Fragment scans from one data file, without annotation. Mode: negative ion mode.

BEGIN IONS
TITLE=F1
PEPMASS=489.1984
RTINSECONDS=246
55.0190 48
59.0138 999
71.0139 860
73.0296 209
83.0139 116
85.0296 302
87.0089 69
89.0244 608
95.0138 54
101.0232 88
101.0244 676
101.0257 119
113.0244 475
113.0258 115
119.0336 48
119.0351 261
131.0340 91
131.0352 179
143.0354 48
159.0303 48
161.0443 182
161.0460 313
161.0476 108
179.0539 49
179.0558 146
179.0578 88
221.0632 75
221.0645 178
221.0658 290
221.0672 323
221.0685 222
221.0698 117
END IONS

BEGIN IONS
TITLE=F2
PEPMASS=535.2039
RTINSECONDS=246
59.0139 756
71.0139 999
73.0296 248
83.0138 133
85.0296 325
87.0088 100
89.0243 831
95.0137 68
99.0087 58
101.0244 955
113.0244 619
119.0351 384
125.0245 43
131.0351 265
143.0353 83
149.0455 43
159.0302 59
161.0459 458
179.0558 414
221.0671 753
222.0699 49
263.0767 117
327.1445 44
489.1976 63
END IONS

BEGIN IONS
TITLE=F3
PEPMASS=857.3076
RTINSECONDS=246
93.0346 159
134.0372 48
173.0454 101
191.0560 999
192.0596 42
193.0508 51
367.1032 95
END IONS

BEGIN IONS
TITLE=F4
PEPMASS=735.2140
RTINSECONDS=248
87.0088 45
93.0346 174
134.0373 54
173.0455 115
191.0561 999
193.0509 53
367.1036 84
END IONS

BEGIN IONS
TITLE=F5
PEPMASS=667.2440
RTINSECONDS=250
71.0139 612
73.0296 220
85.0293 139
87.0088 58
89.0244 999
99.0088 386
101.0245 660
113.0244 299
119.0352 198
125.0245 170
131.0352 205
143.0348 55
149.0454 332
161.0452 194
179.0559 241
191.0561 233
221.0672 169
327.1447 62
459.1884 180
489.1992 76
621.2423 97
END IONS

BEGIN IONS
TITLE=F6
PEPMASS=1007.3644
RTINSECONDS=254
113.0244 126
119.0352 47
131.0352 59
161.0460 88
161.0607 51
179.0559 45
221.0671 141
341.1233 98
503.1773 999
504.1813 130
END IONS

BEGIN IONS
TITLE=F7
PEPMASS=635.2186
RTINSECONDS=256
71.0139 295
73.0296 121
83.0139 30
85.0296 69
87.0088 29
89.0244 336
97.0295 205
99.0088 244
101.0244 247
113.0244 123
119.0351 54
125.0244 64
131.0351 83
149.0453 65
161.0459 75
161.0606 45
179.0558 41
179.0712 27
191.0561 101
221.0670 45
341.1229 35
473.1666 87
503.1768 29
635.2166 999
END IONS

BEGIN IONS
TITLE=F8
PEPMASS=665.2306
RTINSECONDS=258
71.0139 703
73.0296 206
85.0296 156
87.0086 64
89.0244 999
99.0088 350
101.0244 581
101.0256 108
113.0243 264
113.0258 63
116.9285 195
119.0351 237
125.0245 162
131.0339 101
131.0351 204
131.0363 81
143.0354 68
149.0439 63
149.0454 187
149.0468 108
161.0442 105
161.0458 180
161.0475 60
179.0540 61
179.0559 174
179.0578 97
191.0539 65
191.0560 154
191.0582 71
221.0657 86
221.0671 95
221.0684 64
457.1639 56
457.1678 95
457.1717 121
457.1756 92
END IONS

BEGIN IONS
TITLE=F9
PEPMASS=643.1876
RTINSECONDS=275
71.0139 503
73.0295 644
83.0138 235
85.0295 170
89.0243 253
101.0244 999
113.0243 471
119.0352 149
119.0502 597
131.0352 140
161.0457 352
165.0191 157
171.0818 199
179.0357 141
180.0427 235
189.0921 159
194.0585 140
195.0663 618
203.0562 209
209.0822 282
221.0671 497
225.0774 920
263.0764 237
387.1434 429
END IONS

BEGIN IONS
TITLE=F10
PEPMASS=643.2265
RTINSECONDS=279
71.0138 433
73.0295 353
83.0138 149
85.0296 123
89.0244 242
96.9603 137
101.0244 678
113.0244 294
119.0503 344
131.0352 173
149.0453 126
161.0459 223
165.0187 258
179.0347 163
180.0425 359
194.0584 142
195.0662 834
203.0563 187
209.0821 378
210.0532 156
221.0671 261
225.0773 999
263.0766 144
387.1440 490
END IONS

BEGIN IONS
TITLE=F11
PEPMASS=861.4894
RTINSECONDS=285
95.0141 100
101.0244 999
113.0244 762
119.0351 615
131.0351 115
143.0353 131
149.0454 55
161.0459 223
179.0558 200
391.2853 101
491.3745 76
553.3406 249
635.4158 220
636.4163 51
653.4281 103
END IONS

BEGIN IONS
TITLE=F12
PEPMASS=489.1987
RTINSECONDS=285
59.0139 964
71.0139 999
73.0296 198
83.0138 103
85.0296 212
87.0088 136
89.0243 993
95.0137 46
99.0088 41
101.0244 869
107.0504 58
113.0243 578
119.0351 462
131.0352 365
143.0354 144
149.0453 47
159.0303 57
161.0459 672
179.0558 508
221.0671 911
222.0701 59
263.0768 89
END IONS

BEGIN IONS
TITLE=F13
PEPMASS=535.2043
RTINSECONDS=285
59.0139 557
71.0139 637
73.0296 130
83.0138 74
85.0296 170
87.0088 91
89.0243 755
95.0137 53
101.0244 643
107.0505 44
113.0243 439
119.0351 369
131.0352 280
143.0353 119
149.0452 43
161.0459 503
179.0558 603
221.0671 999
222.0700 45
263.0767 154
END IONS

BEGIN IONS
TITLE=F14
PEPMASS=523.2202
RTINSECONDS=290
121.0296 66
122.0375 120
165.0556 147
179.0712 51
346.1420 128
361.1643 999
362.1689 147
END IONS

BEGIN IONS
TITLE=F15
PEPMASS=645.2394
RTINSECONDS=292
71.0139 155
94.0301 112
96.9600 542
96.9696 116
101.0245 188
161.0460 107
165.0191 123
174.0491 98
179.0348 122
180.0427 210
195.0662 591
210.0533 109
211.0976 224
225.0775 635
255.0307 98
284.0328 300
359.1103 101
389.1599 999
390.1637 115
609.1462 134
612.5232 129
END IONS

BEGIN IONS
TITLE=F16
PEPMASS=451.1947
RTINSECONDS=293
58.0299 257
72.0454 214
150.0561 307
176.0717 46
231.0769 48
236.1403 207
247.1087 105
262.1197 334
278.1510 999
279.1548 95
320.1617 704
321.1665 78
END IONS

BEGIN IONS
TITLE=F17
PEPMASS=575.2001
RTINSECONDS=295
71.0139 685
73.0296 539
83.0138 185
85.0296 265
87.0088 74
89.0243 499
95.0137 57
97.0294 64
99.0088 91
101.0244 999
113.0243 648
119.0351 194
125.0244 76
131.0352 157
143.0353 121
149.0454 114
161.0459 323
179.0558 140
203.0562 195
221.0671 440
263.0767 206
489.1980 44
529.2630 59
END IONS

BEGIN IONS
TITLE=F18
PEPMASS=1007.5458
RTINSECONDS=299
113.0244 304
119.0351 173
131.0352 40
143.0353 60
161.0459 154
179.0559 54
391.2856 58
553.3393 49
617.4043 45
635.4150 227
781.4742 999
782.4803 222
799.4828 131
961.5374 146
962.5428 57
END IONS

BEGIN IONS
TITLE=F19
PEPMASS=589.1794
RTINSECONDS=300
71.0138 780
73.0295 447
83.0138 177
85.0295 309
87.0087 123
89.0243 401
97.0294 615
101.0244 868
113.0243 540
119.0351 184
131.0351 163
134.8945 105
136.8918 196
161.0458 234
161.0605 216
179.0709 128
203.0562 157
221.0670 352
341.1229 307
485.1657 239
503.1771 380
545.1862 999
546.1910 182
END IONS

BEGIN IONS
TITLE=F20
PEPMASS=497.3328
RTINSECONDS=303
83.0502 54
225.1612 71
433.3188 70
451.3286 999
452.3318 146
END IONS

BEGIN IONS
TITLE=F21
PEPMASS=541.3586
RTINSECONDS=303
89.0244 999
END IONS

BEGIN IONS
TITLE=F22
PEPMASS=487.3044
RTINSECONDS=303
59.0140 153
71.0139 157
131.9045 71
154.0580 69
166.8875 65
167.1717 69
187.0977 265
192.1653 65
201.8529 77
214.9646 73
277.9099 86
318.9730 70
348.8979 69
354.1515 76
451.3287 241
487.3070 999
END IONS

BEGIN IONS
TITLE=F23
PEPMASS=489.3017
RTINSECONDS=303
59.0138 255
71.0139 254
73.0296 93
78.0540 76
89.0244 301
94.9790 88
101.0245 96
113.0244 85
119.0352 119
151.0489 73
161.0444 87
161.0460 136
166.1206 77
199.7781 83
206.9976 78
217.8062 74
217.8075 86
217.8088 75
221.0659 114
221.0672 128
221.0685 103
246.3116 78
302.9626 83
302.9647 73
325.7542 85
325.7565 88
339.4026 84
339.4051 74
451.3248 93
451.3287 116
451.3325 100
474.4091 83
474.4132 74
489.2971 698
489.3015 999
489.3058 928
END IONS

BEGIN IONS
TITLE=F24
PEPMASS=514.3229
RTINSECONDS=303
61.9885 999
89.0244 57
END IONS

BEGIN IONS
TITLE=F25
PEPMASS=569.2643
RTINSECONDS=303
116.9271 173
116.9286 999
116.9301 136
117.9287 57
END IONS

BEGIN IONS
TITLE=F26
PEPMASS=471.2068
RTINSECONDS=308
55.0190 65
59.0140 557
71.0139 794
73.0296 282
83.0138 144
85.0296 336
89.0243 207
95.0138 68
97.0296 41
99.0087 110
101.0244 999
113.0244 392
119.0350 66
125.0245 56
143.0353 91
149.0461 42
159.0302 112
161.0459 501
263.1501 335
293.1602 813
294.1631 58
425.2016 481
426.2062 68
END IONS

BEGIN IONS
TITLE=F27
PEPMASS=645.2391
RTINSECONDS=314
71.0139 210
89.0244 177
96.9600 263
101.0245 191
113.0244 102
116.9286 60
119.0352 86
146.9232 68
146.9246 46
165.0172 85
165.0189 256
165.0206 143
177.0196 57
179.0348 72
180.0408 109
180.0427 303
180.0446 164
195.0641 383
195.0663 859
195.0685 388
196.0688 53
210.0509 52
210.0521 91
210.0533 111
210.0546 78
225.0733 270
225.0747 598
225.0760 951
225.0774 999
225.0788 661
225.0801 331
226.0794 58
226.0808 64
226.0821 50
600.1857 57
600.1916 55
END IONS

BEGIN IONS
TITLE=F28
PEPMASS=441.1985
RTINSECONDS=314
59.0140 330
71.0139 369
73.0296 219
83.0139 89
85.0296 134
89.0243 177
96.9600 46
99.0088 61
101.0244 594
113.0243 223
125.0245 48
159.0303 45
161.0459 302
233.0660 41
263.1500 999
264.1523 75
361.1643 49
395.1924 826
396.1947 118
END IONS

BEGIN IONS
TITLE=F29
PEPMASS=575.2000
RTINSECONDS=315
71.0139 682
73.0295 260
83.0138 111
85.0296 253
89.0243 334
95.0137 45
96.9600 45
99.0088 75
101.0244 745
113.0244 388
119.0351 96
125.0245 55
131.0351 108
149.0453 44
159.0303 45
161.0459 441
179.0558 64
221.0671 222
233.0674 40
397.2217 323
529.2631 999
530.2673 169
END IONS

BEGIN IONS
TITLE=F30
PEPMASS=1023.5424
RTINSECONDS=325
113.0246 403
119.0350 196
143.0351 108
161.0457 212
391.2852 89
457.3311 108
619.3865 123
651.4081 158
765.4391 934
766.4485 260
797.4695 999
798.4707 290
977.5338 112
END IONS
